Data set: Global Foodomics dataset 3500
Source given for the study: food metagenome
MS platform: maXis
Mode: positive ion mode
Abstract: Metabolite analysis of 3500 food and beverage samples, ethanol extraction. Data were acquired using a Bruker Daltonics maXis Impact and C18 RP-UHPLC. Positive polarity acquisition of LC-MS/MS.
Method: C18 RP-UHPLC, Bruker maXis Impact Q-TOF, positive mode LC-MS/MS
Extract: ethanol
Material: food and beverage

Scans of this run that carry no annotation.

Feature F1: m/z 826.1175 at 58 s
188.0697: 22% | 189.0730: 3% | 205.0969: 16% | 622.0292: 100% | 623.0324: 14% | 624.0356: 2%

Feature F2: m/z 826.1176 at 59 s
188.0701: 29% | 189.0717: 2% | 205.0975: 16% | 206.1014: 3% | 622.0283: 100% | 623.0287: 13%

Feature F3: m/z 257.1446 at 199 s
70.0659: 15% | 83.0626: 5% | 86.0969: 14% | 93.0457: 8% | 95.0581: 6% | 103.0514: 5% |
110.0715: 100% | 111.0723: 10% | 120.0801: 33% | 121.0846: 6% | 166.0644: 11% | 171.1441: 7% |
188.1402: 5% | 234.1245: 6% | 235.1194: 20%

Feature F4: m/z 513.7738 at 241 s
70.0664: 5% | 110.0720: 5% | 120.0819: 7% | 136.0754: 100% | 137.0782: 6% | 155.0824: 21% |
156.0772: 38% | 183.1487: 9% | 207.1120: 6% | 217.1332: 29% | 218.1339: 7% | 235.1436: 25% |
245.1274: 8% | 252.1339: 9% | 337.2217: 19% | 365.2214: 7% | 366.2134: 11% | 423.2383: 15%

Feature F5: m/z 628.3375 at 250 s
136.0753: 100% | 137.0788: 8% | 155.0800: 12% | 183.1502: 8% | 193.0960: 35% | 221.0913: 13% |
249.1586: 58% | 250.1608: 10% | 277.1547: 34% | 295.1646: 16% | 334.1770: 35% | 337.2211: 14% |
365.2164: 14% | 469.2437: 15% | 484.2959: 15% | 512.2891: 14% | 625.0463: 10% | 628.3416: 13%

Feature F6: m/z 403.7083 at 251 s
70.0658: 24% | 103.0550: 4% | 120.0804: 100% | 121.0864: 11% | 141.1014: 17% | 148.0603: 4% |
153.1043: 4% | 169.0948: 14% | 174.1311: 4% | 217.1333: 25% | 219.1487: 39% | 220.1527: 7% |
245.1131: 32% | 247.1429: 26% | 248.1440: 6% | 300.1668: 8% | 318.1815: 9% | 321.1963: 4%

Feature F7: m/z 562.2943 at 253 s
70.0665: 15% | 120.0793: 35% | 129.0999: 17% | 136.0752: 8% | 166.0833: 7% | 197.1302: 10% |
209.0940: 7% | 217.1355: 14% | 226.1544: 31% | 263.1382: 100% | 264.1405: 12% | 303.1743: 9% |
317.1733: 7% | 326.1699: 14% | 373.2238: 10% | 389.2173: 14% | 536.2886: 29% | 537.2941: 8%

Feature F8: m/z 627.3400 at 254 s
129.1032: 9% | 136.0759: 12% | 155.0794: 12% | 217.1333: 7% | 270.1220: 6% | 337.2281: 10% |
365.2217: 14% | 457.9887: 5% | 484.2886: 7% | 512.2816: 6% | 542.0093: 12% | 560.0187: 7% |
622.0327: 6% | 623.0381: 7% | 623.9402: 5% | 624.0346: 100% | 625.0283: 20% | 627.3484: 16%

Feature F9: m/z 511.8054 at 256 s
72.0813: 19% | 86.0970: 52% | 136.0748: 48% | 185.1650: 100% | 186.1686: 13% | 213.1579: 17% |
233.1280: 96% | 235.1443: 30% | 239.1506: 33% | 261.1231: 50% | 263.1358: 15% | 275.1508: 17% |
295.1655: 14% | 402.2141: 20% | 405.7296: 60% | 406.2283: 35% | 437.2462: 13% | 499.2663: 14%

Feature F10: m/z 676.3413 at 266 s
104.0521: 11% | 120.0809: 11% | 166.0851: 13% | 181.0967: 8% | 201.1031: 8% | 209.0897: 8% |
213.1232: 9% | 217.1333: 15% | 226.1551: 27% | 229.1014: 8% | 245.1309: 7% | 263.1383: 100% |
264.1382: 17% | 326.1686: 9% | 376.1674: 15% | 389.2162: 9% | 417.2224: 7% | 676.3388: 8%

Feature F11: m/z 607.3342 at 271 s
70.0662: 10% | 133.0613: 7% | 136.0759: 17% | 155.0807: 15% | 183.1485: 14% | 185.1646: 16% |
213.0869: 14% | 213.1594: 15% | 217.1324: 11% | 230.1127: 100% | 231.1161: 11% | 240.1707: 7% |
245.1269: 12% | 252.1342: 8% | 337.2234: 26% | 365.2186: 18% | 399.2057: 6% | 594.3240: 7%

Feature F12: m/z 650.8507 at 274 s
133.0612: 7% | 136.0763: 7% | 155.0798: 11% | 173.1274: 23% | 183.1491: 11% | 201.1236: 40% |
213.0867: 9% | 217.1340: 13% | 230.1129: 100% | 231.1154: 12% | 240.1708: 7% | 245.1296: 9% |
252.1356: 8% | 300.1914: 26% | 337.2237: 36% | 365.2195: 20% | 594.3231: 13% | 609.3365: 10%

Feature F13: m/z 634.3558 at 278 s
86.0955: 7% | 136.0752: 100% | 137.0790: 7% | 175.1183: 8% | 193.0951: 8% | 221.0892: 3% |
249.1585: 47% | 250.1635: 11% | 258.1050: 5% | 277.1539: 17% | 288.2038: 5% | 334.1742: 11% |
335.1754: 3% | 353.1864: 3% | 371.1973: 4% | 484.2822: 3% | 529.3500: 8% | 530.3602: 4%

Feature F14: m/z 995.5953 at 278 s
199.1429: 7% | 342.1817: 9% | 455.2648: 13% | 456.2677: 5% | 583.3235: 22% | 584.3255: 8% |
639.3846: 5% | 682.3904: 7% | 698.3867: 100% | 699.3903: 42% | 700.3921: 9% | 752.4705: 14% |
753.4757: 8% | 797.4589: 8% | 798.4573: 4% | 880.5268: 18% | 881.5347: 10% | 995.5951: 43%

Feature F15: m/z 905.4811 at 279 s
217.1328: 12% | 227.1025: 38% | 245.1301: 20% | 268.1649: 21% | 326.1712: 47% | 327.1772: 9% |
387.2401: 10% | 415.2328: 9% | 471.2234: 18% | 473.2375: 11% | 491.2488: 100% | 492.2536: 30% |
570.2960: 16% | 735.3688: 58% | 736.3807: 31% | 737.3724: 10% | 740.3948: 13% | 905.4796: 41%

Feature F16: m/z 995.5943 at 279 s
199.1436: 7% | 342.1803: 14% | 455.2632: 10% | 555.3298: 6% | 583.3262: 29% | 584.3246: 7% |
601.3334: 13% | 639.3848: 5% | 682.3990: 6% | 698.3879: 100% | 699.3918: 51% | 700.3920: 11% |
752.4749: 18% | 753.4681: 9% | 797.4549: 6% | 880.5310: 18% | 881.5363: 18% | 995.5950: 42%

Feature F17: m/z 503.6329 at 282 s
86.0970: 15% | 129.0991: 6% | 136.0751: 100% | 137.0780: 11% | 147.1149: 6% | 193.0979: 25% |
221.0917: 8% | 249.1582: 14% | 250.1600: 5% | 258.1063: 6% | 277.1535: 9% | 334.1660: 7% |
399.2697: 5% | 416.2966: 5%

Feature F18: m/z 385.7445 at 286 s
70.0663: 20% | 72.0819: 19% | 86.0975: 20% | 120.0799: 95% | 126.0543: 19% | 132.1005: 17% |
169.1325: 21% | 171.1489: 80% | 195.1119: 17% | 197.1273: 20% | 199.1434: 100% | 200.1479: 13% |
217.1342: 27% | 245.1276: 12% | 279.1684: 12% | 280.1987: 11% | 296.1967: 14% | 298.2112: 26%

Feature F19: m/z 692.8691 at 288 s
120.0801: 61% | 204.1355: 10% | 217.1311: 12% | 227.1023: 25% | 245.1269: 13% | 247.1430: 8% |
267.1476: 86% | 268.1535: 9% | 295.1428: 100% | 296.1494: 19% | 326.1709: 20% | 351.1976: 10% |
394.2135: 25% | 450.2768: 8% | 460.7475: 8% | 473.2397: 12% | 676.3701: 30% | 677.3658: 15%

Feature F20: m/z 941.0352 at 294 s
136.0745: 47% | 169.1338: 18% | 181.0968: 42% | 197.1284: 17% | 211.1447: 17% | 231.1688: 20% |
258.1091: 16% | 275.1037: 15% | 292.1296: 100% | 293.1348: 19% | 421.1713: 79% | 422.1765: 16% |
441.3081: 30% | 617.2934: 20% | 730.3783: 24% | 730.9548: 25% | 731.4528: 18% | 941.0334: 89%

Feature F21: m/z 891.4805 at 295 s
199.1084: 17% | 227.1029: 53% | 230.1133: 39% | 249.1270: 19% | 296.1974: 33% | 326.1709: 36% |
331.1600: 38% | 395.2656: 22% | 430.2316: 18% | 475.2216: 83% | 476.2220: 18% | 527.2811: 17% |
583.3262: 73% | 584.3334: 24% | 626.3525: 35% | 707.4063: 40% | 725.4189: 100% | 726.4244: 35%

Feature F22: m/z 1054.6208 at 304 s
136.0760: 18% | 199.1809: 17% | 227.1742: 34% | 258.1100: 12% | 292.1283: 38% | 390.2387: 17% |
421.1719: 31% | 441.3076: 33% | 518.2982: 20% | 534.2589: 13% | 619.3459: 13% | 647.3400: 57% |
648.3431: 23% | 939.0379: 12% | 939.5422: 13% | 956.5472: 14% | 995.5760: 10% | 1054.6205: 100%

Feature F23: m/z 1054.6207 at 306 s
136.0746: 31% | 199.1805: 26% | 227.1738: 38% | 258.1105: 17% | 292.1272: 47% | 390.2402: 22% |
405.2143: 16% | 421.1718: 34% | 428.2154: 19% | 441.3069: 37% | 518.2988: 35% | 534.2527: 17% |
647.3397: 72% | 648.3465: 24% | 843.4645: 19% | 956.5433: 17% | 996.0753: 21% | 1054.6198: 100%

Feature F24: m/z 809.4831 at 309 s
126.0553: 5% | 183.1489: 5% | 195.1122: 5% | 217.1311: 5% | 245.1288: 6% | 279.1781: 4% |
342.1835: 7% | 360.1903: 5% | 376.2221: 15% | 473.2769: 100% | 474.2783: 30% | 475.2816: 9% |
572.3436: 4% | 573.3496: 5% | 638.3571: 6% | 650.3859: 4% | 751.4408: 7% | 752.4415: 6%

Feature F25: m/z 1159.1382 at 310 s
199.1077: 10% | 227.1037: 34% | 326.1717: 36% | 327.1756: 11% | 342.1833: 9% | 475.2232: 100% |
476.2262: 22% | 477.2296: 8% | 583.3256: 37% | 584.3262: 18% | 603.2827: 9% | 638.3521: 9% |
865.4773: 9% | 1032.6062: 11% | 1033.6227: 10% | 1057.5430: 52% | 1058.5472: 28% | 1059.5476: 15%

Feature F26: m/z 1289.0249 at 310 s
199.1075: 7% | 227.1020: 30% | 249.1254: 7% | 326.1711: 33% | 342.1815: 7% | 455.2656: 13% |
475.2226: 100% | 476.2252: 25% | 583.3243: 51% | 584.3294: 17% | 603.2802: 7% | 638.3502: 9% |
887.9685: 11% | 888.4710: 12% | 1032.6082: 12% | 1033.6130: 7% | 1057.5392: 24% | 1058.5458: 14%

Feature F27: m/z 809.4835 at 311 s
120.0798: 3% | 183.1469: 4% | 197.1259: 3% | 211.1408: 4% | 217.1352: 6% | 245.1277: 6% |
279.1703: 9% | 342.1837: 6% | 360.1945: 3% | 376.2225: 14% | 473.2762: 100% | 474.2806: 32% |
475.2865: 6% | 572.3439: 5% | 573.3544: 5% | 638.3469: 6% | 751.4369: 9% | 752.4436: 4%

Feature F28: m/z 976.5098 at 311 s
136.0741: 52% | 217.1350: 41% | 226.1177: 27% | 227.1025: 20% | 235.1434: 100% | 245.1291: 48% |
263.1385: 57% | 308.1973: 20% | 340.1621: 37% | 360.1898: 26% | 453.2437: 22% | 475.2210: 40% |
531.2808: 18% | 700.3604: 23% | 709.7055: 20% | 710.0346: 23% | 710.3702: 25% | 756.9015: 27%

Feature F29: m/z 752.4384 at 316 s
70.0658: 16% | 86.0972: 47% | 120.0799: 43% | 136.0761: 31% | 169.1327: 41% | 185.1643: 36% |
197.1264: 20% | 211.1429: 16% | 231.1700: 73% | 232.1730: 16% | 233.1633: 70% | 249.1595: 16% |
261.1595: 100% | 292.1271: 24% | 374.2434: 49% | 421.1710: 24% | 537.3049: 16% | 711.3866: 18%

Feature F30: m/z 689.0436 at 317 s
86.0977: 8% | 127.0859: 9% | 136.0751: 22% | 142.0854: 12% | 187.1073: 100% | 188.1077: 7% |
215.1035: 9% | 288.2016: 8% | 401.2906: 12% | 453.2164: 7% | 469.7399: 14% | 470.2398: 11% |
483.7403: 7% | 514.3715: 12% | 617.3454: 16% | 617.6805: 21% | 618.0091: 9% | 642.4305: 17%

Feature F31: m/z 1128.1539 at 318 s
233.1656: 19% | 258.1065: 14% | 261.1592: 72% | 292.1285: 18% | 310.2119: 15% | 324.2252: 15% |
374.2432: 63% | 375.2464: 21% | 405.2154: 20% | 421.1696: 24% | 441.3065: 48% | 442.3139: 18% |
537.3067: 21% | 665.3646: 19% | 794.4070: 66% | 795.4125: 30% | 1103.6074: 15% | 1128.1552: 100%

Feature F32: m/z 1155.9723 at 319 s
226.1168: 35% | 227.1037: 30% | 244.1266: 16% | 308.1956: 18% | 340.1592: 24% | 342.1789: 26% |
453.2482: 15% | 455.2642: 37% | 472.2892: 14% | 583.3235: 95% | 584.3314: 30% | 638.3490: 35% |
698.3859: 100% | 699.3896: 41% | 867.9674: 24% | 868.4610: 19% | 1032.6095: 52% | 1033.6105: 26%

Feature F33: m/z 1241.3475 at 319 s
441.3073: 100% | 649.3224: 67% | 730.9528: 79% | 731.4525: 68% | 734.3730: 82% | 734.8758: 63% |
807.9089: 77% | 808.4135: 64% | 864.4509: 90% | 864.9511: 72% | 920.9904: 75% | 921.4913: 59% |
1131.0746: 81% | 1131.5712: 89% | 1132.0747: 72% | 1151.6932: 85% | 1152.6970: 72% | 1241.3483: 81%

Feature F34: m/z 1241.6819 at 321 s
441.3081: 100% | 649.3226: 59% | 730.9534: 72% | 731.4542: 62% | 734.3746: 61% | 807.9077: 69% |
808.4067: 48% | 864.4482: 75% | 864.9513: 84% | 865.4525: 56% | 920.9915: 65% | 921.4939: 62% |
1094.6733: 48% | 1131.0743: 69% | 1131.5721: 77% | 1132.0754: 58% | 1151.6908: 81% | 1241.6808: 69%

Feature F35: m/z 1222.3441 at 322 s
226.1168: 25% | 227.1026: 19% | 244.1275: 18% | 300.1912: 19% | 340.1613: 23% | 342.1821: 19% |
455.2645: 34% | 463.2537: 16% | 583.3239: 94% | 584.3287: 27% | 638.3492: 31% | 698.3877: 100% |
699.3921: 41% | 707.3771: 16% | 968.0224: 19% | 968.5289: 20% | 1032.6101: 44% | 1033.6125: 24%

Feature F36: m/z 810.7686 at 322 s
70.0660: 6% | 143.1183: 9% | 217.1313: 7% | 226.1168: 16% | 245.1136: 100% | 246.1160: 14% |
355.1616: 17% | 392.1914: 5% | 454.2314: 10% | 489.2377: 6% | 525.2742: 4% | 801.4317: 5%

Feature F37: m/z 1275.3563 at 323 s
227.1018: 29% | 296.1980: 8% | 326.1703: 32% | 340.1633: 9% | 395.2663: 8% | 409.2448: 10% |
455.2659: 13% | 475.2219: 100% | 476.2262: 29% | 583.3235: 58% | 584.3273: 20% | 603.2797: 10% |
638.3519: 29% | 871.4719: 8% | 1032.6080: 20% | 1033.6123: 13% | 1057.5396: 32% | 1058.5438: 18%

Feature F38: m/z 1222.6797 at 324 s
226.1171: 25% | 227.1028: 24% | 242.1513: 13% | 244.1303: 21% | 300.1918: 30% | 340.1629: 25% |
342.1810: 24% | 455.2644: 34% | 463.2552: 15% | 583.3234: 90% | 584.3280: 27% | 638.3506: 26% |
698.3876: 100% | 699.3927: 39% | 707.3768: 13% | 968.5273: 14% | 1032.6094: 46% | 1033.6147: 19%

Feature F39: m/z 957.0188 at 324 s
226.1179: 29% | 227.1028: 73% | 245.1276: 29% | 249.1269: 42% | 326.1715: 54% | 340.1609: 84% |
453.2441: 47% | 455.2618: 36% | 475.2216: 93% | 476.2278: 29% | 583.3242: 100% | 584.3293: 41% |
609.3423: 29% | 638.3512: 53% | 834.4670: 27% | 867.9703: 31% | 868.4644: 33% | 933.5353: 34%

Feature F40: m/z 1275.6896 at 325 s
227.1020: 29% | 326.1710: 29% | 340.1616: 10% | 409.2446: 12% | 455.2644: 15% | 475.2220: 100% |
476.2253: 22% | 583.3241: 60% | 584.3262: 17% | 638.3531: 29% | 639.3555: 9% | 867.9643: 9% |
871.4685: 10% | 1032.6111: 21% | 1033.6147: 14% | 1057.5427: 34% | 1058.5403: 17% | 1059.5396: 8%

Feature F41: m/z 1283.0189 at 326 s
227.0999: 26% | 263.1381: 9% | 326.1739: 24% | 340.1643: 19% | 455.2700: 12% | 475.2239: 100% |
476.2227: 21% | 507.2604: 9% | 583.3251: 31% | 584.3283: 18% | 638.3495: 21% | 639.3558: 11% |
868.4580: 9% | 871.4722: 13% | 1032.6071: 14% | 1056.0588: 10% | 1056.5674: 17% | 1057.5424: 28%

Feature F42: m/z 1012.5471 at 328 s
150.0583: 20% | 199.1086: 21% | 201.1239: 53% | 227.1012: 73% | 249.1269: 31% | 300.1898: 88% |
326.1709: 50% | 340.1628: 56% | 342.1816: 20% | 453.2451: 42% | 455.2630: 23% | 463.2566: 34% |
475.2220: 100% | 476.2250: 30% | 583.3229: 63% | 584.3307: 31% | 609.3426: 21% | 638.3527: 28%

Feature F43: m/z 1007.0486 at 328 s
199.1062: 22% | 201.1211: 28% | 226.1171: 24% | 227.1038: 60% | 249.1263: 39% | 300.1921: 69% |
326.1723: 47% | 340.1609: 47% | 342.1812: 25% | 365.2172: 23% | 453.2496: 38% | 455.2629: 35% |
463.2596: 26% | 475.2229: 100% | 583.3243: 80% | 584.3284: 27% | 638.3467: 29% | 968.0195: 23%

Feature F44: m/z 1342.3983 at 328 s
227.1017: 25% | 300.1908: 11% | 308.1961: 9% | 326.1701: 32% | 340.1616: 9% | 409.2425: 8% |
455.2665: 13% | 475.2228: 100% | 476.2261: 23% | 583.3243: 56% | 584.3273: 20% | 638.3506: 20% |
707.3774: 10% | 1032.6096: 20% | 1033.6122: 12% | 1057.5380: 42% | 1058.5446: 21% | 1071.5868: 9%

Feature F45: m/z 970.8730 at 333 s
136.0745: 39% | 169.1327: 34% | 183.1486: 52% | 197.1284: 50% | 211.1427: 37% | 219.0790: 56% |
231.1699: 100% | 292.1288: 42% | 339.2007: 59% | 344.1259: 41% | 410.2419: 40% | 421.1695: 31% |
441.3052: 60% | 557.3143: 34% | 656.3084: 41% | 670.3915: 35% | 803.3805: 37% | 916.4598: 38%

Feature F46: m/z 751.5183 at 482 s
205.1055: 6% | 751.5201: 100%

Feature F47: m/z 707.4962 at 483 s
707.3159: 2% | 707.4921: 100%

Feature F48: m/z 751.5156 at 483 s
750.4900: 6% | 751.5187: 100%

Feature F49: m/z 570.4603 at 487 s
89.0604: 48% | 133.0854: 100% | 177.1119: 33% | 283.1743: 24% | 371.2253: 62% | 372.2306: 19%

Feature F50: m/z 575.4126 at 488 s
575.4119: 100%

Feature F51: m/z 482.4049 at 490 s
194.1238: 5% | 482.4001: 100%

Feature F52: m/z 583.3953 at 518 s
558.0251: 12% | 580.3597: 6% | 583.3933: 100%

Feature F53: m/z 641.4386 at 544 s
641.4359: 100% | 641.9385: 74%

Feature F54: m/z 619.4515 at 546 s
289.9449: 5% | 329.9590: 3% | 331.9551: 11% | 333.9492: 5% | 351.9610: 7% | 353.9568: 6% |
393.9713: 18% | 395.9669: 3% | 413.9769: 13% | 415.9738: 16% | 455.9870: 17% | 457.9844: 5% |
475.9950: 19% | 477.9905: 33% | 478.9906: 3% | 540.0075: 100% | 541.0100: 7% | 558.0185: 35%

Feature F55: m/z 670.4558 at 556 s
283.2659: 5% | 667.4078: 8% | 670.4553: 100%

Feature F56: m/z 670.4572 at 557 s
621.4279: 3% | 622.0214: 4% | 667.4005: 5% | 668.3785: 3% | 668.4139: 4% | 670.4567: 100%

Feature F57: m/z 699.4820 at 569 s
184.0684: 4% | 699.4793: 100%

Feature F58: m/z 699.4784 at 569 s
699.4755: 100%

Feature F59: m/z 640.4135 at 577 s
284.8175: 4% | 617.4147: 10% | 617.8972: 10% | 640.4117: 100%

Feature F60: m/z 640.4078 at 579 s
617.4161: 12% | 617.9069: 5% | 640.4081: 100%
